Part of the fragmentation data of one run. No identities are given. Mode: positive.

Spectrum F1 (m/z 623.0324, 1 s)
Abundant (40-100%): [477.9880	540.0063	623.0325]
Less abundant (10-40%): [331.9555	393.9710	413.9763	455.9870	475.9948	558.0172]
Low abundance (0-10%): [287.9480	289.9416	291.9377	351.9599	353.9556	373.9641	395.9659	415.9691	457.9820	478.9846	541.0079]

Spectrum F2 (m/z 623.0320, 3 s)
Abundant (40-100%): [540.0074	623.0333]
Less abundant (10-40%): [331.9531	393.9708	413.9760	415.9733	455.9875	475.9941	477.9891	558.0179]
Low abundance (0-10%): [269.9390	287.9466	289.9446	290.9289	333.9488	351.9606	353.9551	373.9625	395.9642	457.9821	478.9888	541.0105	559.0228]

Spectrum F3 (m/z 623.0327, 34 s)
Abundant (40-100%): [540.0060	623.0320]
Less abundant (10-40%): [393.9699	413.9740	415.9714	455.9857	475.9929	477.9895	541.0084	558.0153]
Low abundance (0-10%): [269.9372	287.9490	289.9441	309.9544	311.9476	331.9526	351.9580	352.9437	353.9570	373.9639	395.9635	457.9821	478.9884	559.0243]

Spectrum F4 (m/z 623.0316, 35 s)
Abundant (40-100%): [477.9901	540.0059	623.0317]
Less abundant (10-40%): [331.9534	393.9718	413.9765	415.9704	455.9879	475.9925	541.0092	558.0160]
Low abundance (0-10%): [269.9385	287.9476	289.9442	290.9277	291.9393	329.9583	351.9613	353.9528	373.9644	391.9737	395.9692	457.9848	478.9855]

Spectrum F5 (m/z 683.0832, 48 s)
Abundant (40-100%): [622.0272]
Less abundant (10-40%): [540.0041	623.0327]
Low abundance (0-10%): [195.9782	241.0915	290.9515	310.0992	335.1654	361.8393	366.9256	413.9855	421.1562	500.0750	549.2010	557.3653	558.0162	568.2308	624.0195]

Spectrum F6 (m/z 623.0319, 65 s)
Abundant (40-100%): [540.0049	623.0311]
Less abundant (10-40%): [331.9544	393.9709	413.9765	455.9859	475.9927	477.9883	541.0073	558.0154]
Low abundance (0-10%): [274.9319	287.9474	289.9445	290.9253	329.9572	351.9601	353.9547	415.9725	457.9813	478.9863]

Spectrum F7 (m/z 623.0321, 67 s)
Abundant (40-100%): [477.9884	540.0057	623.0319]
Less abundant (10-40%): [331.9526	393.9690	413.9757	415.9715	455.9867	475.9951	541.0078	558.0154]
Low abundance (0-10%): [269.9376	287.9468	289.9436	329.9588	333.9486	351.9604	353.9566	373.9616	395.9664	457.9822	478.9873]

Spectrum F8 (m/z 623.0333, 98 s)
Abundant (40-100%): [477.9883	540.0052	623.0317]
Less abundant (10-40%): [331.9559	393.9706	413.9763	415.9712	455.9867	475.9919	541.0101	558.0162]
Low abundance (0-10%): [269.9394	287.9482	289.9424	351.9584	353.9559	395.9647	457.9827	478.9856	559.0222]

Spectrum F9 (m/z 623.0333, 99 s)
Abundant (40-100%): [540.0056	623.0322]
Less abundant (10-40%): [331.9543	393.9702	413.9759	415.9717	455.9886	475.9940	477.9894	558.0173]
Low abundance (0-10%): [125.9935	269.9350	289.9442	290.9258	291.9394	329.9611	351.9583	353.9553	373.9630	457.9837	478.9867	541.0084	559.0192]

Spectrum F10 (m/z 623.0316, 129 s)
Abundant (40-100%): [477.9905	540.0054	623.0326]
Less abundant (10-40%): [331.9525	393.9697	413.9765	415.9712	455.9850	475.9920	541.0074	558.0148]
Low abundance (0-10%): [269.9366	287.9473	289.9438	291.9422	333.9473	351.9598	352.9464	353.9557	373.9613	457.9814	478.9922	559.0190]

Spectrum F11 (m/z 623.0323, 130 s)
Abundant (40-100%): [540.0065	623.0319]
Less abundant (10-40%): [331.9539	393.9706	413.9770	415.9712	455.9869	475.9944	477.9903	541.0091	558.0153]
Low abundance (0-10%): [245.9352	269.9389	287.9474	289.9436	290.9299	291.9382	333.9482	351.9601	352.9501	353.9518	371.9648	373.9667	395.9652	416.9589	457.9788	478.9871	559.0180]

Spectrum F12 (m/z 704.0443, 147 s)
Abundant (40-100%): [644.0137]
Less abundant (10-40%): [602.0113]
Low abundance (0-10%): [315.8768	358.1574	390.3884	444.8860	487.1047	554.9170	607.1846	653.1642	657.9713]

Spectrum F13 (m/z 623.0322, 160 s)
Abundant (40-100%): [540.0052	623.0325]
Less abundant (10-40%): [331.9537	393.9699	413.9762	415.9702	455.9871	475.9938	477.9897	541.0097	558.0167]
Low abundance (0-10%): [125.9939	289.9435	351.9584	353.9550	394.9735	395.9641	416.9566	457.9853	478.9859]

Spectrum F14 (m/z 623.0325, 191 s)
Abundant (40-100%): [540.0060	623.0320]
Less abundant (10-40%): [393.9698	413.9758	415.9720	455.9855	475.9948	477.9873	541.0087	558.0168]
Low abundance (0-10%): [269.9402	287.9484	289.9434	290.9248	291.9379	331.9526	349.9638	351.9630	395.9648	457.9829	478.9857	559.0198]

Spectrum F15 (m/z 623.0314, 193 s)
Abundant (40-100%): [540.0056	623.0330]
Less abundant (10-40%): [331.9536	393.9693	413.9769	415.9697	455.9885	475.9935	477.9879	558.0164]
Low abundance (0-10%): [125.9930	204.9761	269.9390	289.9452	290.9257	291.9424	351.9610	353.9552	373.9644	411.9838	457.9858	478.9883	541.0091	559.0224]

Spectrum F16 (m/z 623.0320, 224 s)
Abundant (40-100%): [540.0052	623.0314]
Less abundant (10-40%): [393.9698	413.9745	415.9715	455.9873	475.9938	477.9902	541.0080	558.0164]
Low abundance (0-10%): [269.9374	287.9467	289.9407	290.9264	291.9394	331.9553	351.9610	353.9579	373.9635	395.9687	457.9812	478.9885	559.0236]

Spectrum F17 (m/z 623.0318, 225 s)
Abundant (40-100%): [540.0056	623.0308]
Less abundant (10-40%): [393.9700	413.9769	415.9697	455.9865	475.9917	477.9898	541.0068	558.0144]
Low abundance (0-10%): [125.9932	287.9448	289.9437	291.9380	329.9568	331.9523	351.9590	353.9568	395.9667	457.9806	478.9847	559.0150]

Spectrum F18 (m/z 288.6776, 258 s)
Abundant (40-100%): [110.0731	116.0724	223.1561	251.1495]
Less abundant (10-40%): [138.0717	178.1357	224.1625]
Low abundance (0-10%): [95.0675	111.0683	178.1075	183.1543	206.1285	207.1297	211.1452	219.1294	230.1249	234.1085	234.1341	242.0438	251.1181	252.1539	257.0022	264.9210]

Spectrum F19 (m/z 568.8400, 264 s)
Abundant (40-100%): [230.1154]
Less abundant (10-40%): [213.0906	226.1174	231.1175	339.2018	468.2430]
Low abundance (0-10%): [133.0588	136.0643	153.0631	167.0238	169.1356	253.0953	256.0108	337.1470	356.2161	426.2422	500.4109]

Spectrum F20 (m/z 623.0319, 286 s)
Abundant (40-100%): [540.0060	623.0323]
Less abundant (10-40%): [393.9689	413.9766	415.9716	455.9863	475.9939	477.9885	558.0170]
Low abundance (0-10%): [287.9485	289.9419	290.9294	291.9391	331.9532	351.9607	353.9530	395.9653	457.9773	478.9887	541.0089	559.0187]

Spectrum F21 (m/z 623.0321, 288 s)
Abundant (40-100%): [540.0061	623.0311]
Less abundant (10-40%): [331.9546	351.9580	393.9700	413.9752	415.9715	455.9869	475.9926	477.9888	541.0061	558.0147]
Low abundance (0-10%): [125.9930	245.9358	269.9361	287.9460	289.9442	290.9261	291.9397	333.9481	371.9680	373.9637	395.9658	457.9812	478.9903	559.0192]

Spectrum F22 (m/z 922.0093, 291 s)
Abundant (40-100%): [922.0145]
Less abundant (10-40%): [274.0907]
Low abundance (0-10%): [105.0585	122.9840	138.0521	186.0746	212.1026	213.0858	229.1672	230.1092	244.1275	256.0821	258.8510	272.1598	275.1057	292.1020	293.1140	301.0680	306.1674	341.1859	366.1426	425.1212	467.1143	492.2998	511.6659	558.8290	584.0718	603.1506	700.1278	789.9921]

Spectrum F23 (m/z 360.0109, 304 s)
Abundant (40-100%): [301.0723]
Less abundant (10-40%): [302.0755	323.0500]
Low abundance (0-10%): [134.9959	161.0563	226.0263	228.0641	250.9936	268.8844	303.0695	315.2225	319.0856]

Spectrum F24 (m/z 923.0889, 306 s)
Abundant (40-100%): [301.0732]
Less abundant (10-40%): [302.0743]
Low abundance (0-10%): [146.0724	204.0915	212.1014	217.1221	227.0298	244.1239	274.0891	279.0932	303.0673	304.0747	323.0573	635.6344]

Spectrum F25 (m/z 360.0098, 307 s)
Abundant (40-100%): [301.0727]
Less abundant (10-40%): [302.0730	323.0508]
Low abundance (0-10%): [226.0211	303.0846	305.8870]

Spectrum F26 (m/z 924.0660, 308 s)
Abundant (40-100%): [301.0721]
Less abundant (10-40%): [302.0749	922.0153]
Low abundance (0-10%): [204.0893	274.0938	292.1072	301.0328	303.0681]

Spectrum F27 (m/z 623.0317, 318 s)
Abundant (40-100%): [477.9897	540.0066	623.0325]
Less abundant (10-40%): [331.9523	393.9711	413.9770	415.9712	455.9885	475.9929	541.0083	558.0172]
Low abundance (0-10%): [245.9386	248.9801	269.9371	274.9326	287.9472	289.9436	290.9278	291.9398	309.9518	329.9544	351.9602	353.9559	371.9653	373.9628	395.9654	411.9812	416.9664	457.9844	478.9814	494.0014	559.0139]

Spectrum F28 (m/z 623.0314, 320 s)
Abundant (40-100%): [540.0057	623.0329]
Less abundant (10-40%): [331.9536	393.9710	413.9772	415.9731	455.9885	475.9926	477.9896	541.0114	558.0187]
Low abundance (0-10%): [247.9304	248.9803	269.9380	287.9497	289.9456	290.9270	291.9384	329.9593	333.9527	351.9604	352.9451	353.9532	373.9647	391.9789	395.9674	411.9842	457.9849	478.9858	559.0212]

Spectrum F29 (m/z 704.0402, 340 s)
Abundant (40-100%): [644.0123]
Less abundant (10-40%): [607.1982]
Low abundance (0-10%): [118.0805	135.0121	147.0804	176.0671	181.0892	186.1241	191.0646	216.1090	242.1442	244.1209	311.2140	483.3787	567.7825	587.7299	608.2021	643.9141	645.0212	646.0153]

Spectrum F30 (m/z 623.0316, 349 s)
Abundant (40-100%): [477.9891	540.0065	623.0330]
Less abundant (10-40%): [393.9704	413.9753	415.9731	455.9864	475.9934	541.0071	558.0177]
Low abundance (0-10%): [125.9911	245.9367	248.9789	269.9399	287.9471	289.9447	290.9281	291.9380	329.9593	331.9529	333.9491	349.9649	351.9574	353.9549	373.9642	395.9635	411.9838	457.9858	478.9911	559.0129]

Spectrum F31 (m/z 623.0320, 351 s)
Abundant (40-100%): [540.0071	623.0338]
Less abundant (10-40%): [331.9541	393.9704	413.9760	415.9740	455.9855	475.9932	477.9903	541.0091	558.0170]
Low abundance (0-10%): [204.9748	245.9399	269.9362	287.9490	289.9425	290.9291	291.9389	311.9513	329.9570	333.9526	351.9607	352.9463	353.9555	395.9669	457.9857	476.9932	478.9904	559.0175]

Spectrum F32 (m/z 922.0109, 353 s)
Abundant (40-100%): [922.0041]
Less abundant (10-40%): [274.0873]
Low abundance (0-10%): [102.0569	127.0521	157.1274	161.0218	166.0455	214.1211	229.1231	229.1570	230.1108	245.1135	292.0996	303.0645	350.1845	365.0298	366.1450	439.1724	455.2766	530.1620	553.9564	627.3538	765.2540	805.6763	862.3260]

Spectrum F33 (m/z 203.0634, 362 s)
Abundant (40-100%): [203.0652]
Less abundant (10-40%): [118.0667]
Low abundance (0-10%): [137.0994	159.0922	170.0788	176.0554]

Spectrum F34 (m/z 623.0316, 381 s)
Abundant (40-100%): [477.9881	540.0058	623.0319]
Less abundant (10-40%): [393.9699	413.9764	415.9711	455.9864	475.9945	558.0157]
Low abundance (0-10%): [204.9736	269.9365	287.9477	289.9412	290.9268	291.9372	329.9568	331.9527	333.9521	349.9680	351.9602	352.9426	353.9558	373.9638	395.9642	416.9572	457.9836	478.9867	541.0077]

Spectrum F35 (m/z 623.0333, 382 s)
Abundant (40-100%): [477.9905	540.0061	623.0315]
Less abundant (10-40%): [331.9504	351.9583	393.9696	413.9762	415.9706	455.9894	475.9943	541.0095	558.0173]
Low abundance (0-10%): [204.9734	269.9359	274.9310	287.9459	289.9444	290.9301	291.9384	311.9492	329.9597	333.9466	352.9445	353.9558	373.9639	395.9657	457.9820	478.9831	559.0192]

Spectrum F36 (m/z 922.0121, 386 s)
Abundant (40-100%): [922.0127]
Less abundant (10-40%): [229.1540	274.0929]
Low abundance (0-10%): [121.0289	138.1223	168.0621	171.0681	176.0306	183.1198	184.0998	186.0794	197.1315	231.0632	253.0617	292.1040	323.1067	341.9789	379.1858	428.1919	528.7968	545.9431	570.0808	628.2621	677.9955	694.8798]

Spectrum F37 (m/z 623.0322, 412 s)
Abundant (40-100%): [540.0071	623.0320]
Less abundant (10-40%): [331.9548	393.9695	413.9768	415.9727	455.9876	475.9921	477.9894	541.0107	558.0174]
Low abundance (0-10%): [204.9754	245.9381	248.9785	269.9386	289.9473	290.9268	291.9369	311.9464	329.9565	333.9482	351.9610	352.9478	395.9674	456.9873	457.9820	478.9916	559.0159]

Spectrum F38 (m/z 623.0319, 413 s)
Abundant (40-100%): [540.0064	623.0327]
Less abundant (10-40%): [331.9557	351.9591	393.9680	413.9757	415.9718	455.9876	475.9930	477.9866	541.0091	558.0181]
Low abundance (0-10%): [125.9943	245.9365	269.9348	274.9303	287.9454	289.9413	290.9268	291.9375	309.9500	311.9457	329.9563	333.9477	352.9436	353.9525	373.9625	395.9681	414.9570	457.9818	478.9886	559.0261]

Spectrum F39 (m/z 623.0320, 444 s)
Abundant (40-100%): [477.9892	540.0059	623.0317]
Less abundant (10-40%): [331.9547	393.9684	413.9750	415.9739	455.9851	475.9923	541.0123	558.0158]
Low abundance (0-10%): [125.9926	247.9323	269.9407	287.9477	289.9399	290.9269	291.9383	311.9490	329.9579	333.9501	351.9600	352.9426	353.9550	373.9679	395.9677	416.9537	457.9822	493.9979	559.0204	621.4207]

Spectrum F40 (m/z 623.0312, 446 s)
Abundant (40-100%): [540.0062	623.0322]
Less abundant (10-40%): [331.9532	351.9578	393.9677	413.9744	415.9745	455.9860	475.9914	477.9889	541.0081	558.0168]
Low abundance (0-10%): [125.9937	204.9724	267.9403	269.9356	287.9521	289.9436	291.9378	292.9187	311.9466	329.9636	333.9488	349.9614	353.9602	395.9664	411.9865	416.9582	457.9836	478.9869	494.0056	559.0237]

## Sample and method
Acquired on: maXis
Study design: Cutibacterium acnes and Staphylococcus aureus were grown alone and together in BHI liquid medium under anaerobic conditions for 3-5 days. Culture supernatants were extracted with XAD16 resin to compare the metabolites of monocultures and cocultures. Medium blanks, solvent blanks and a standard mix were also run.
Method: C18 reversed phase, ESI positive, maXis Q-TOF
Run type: blank
Title: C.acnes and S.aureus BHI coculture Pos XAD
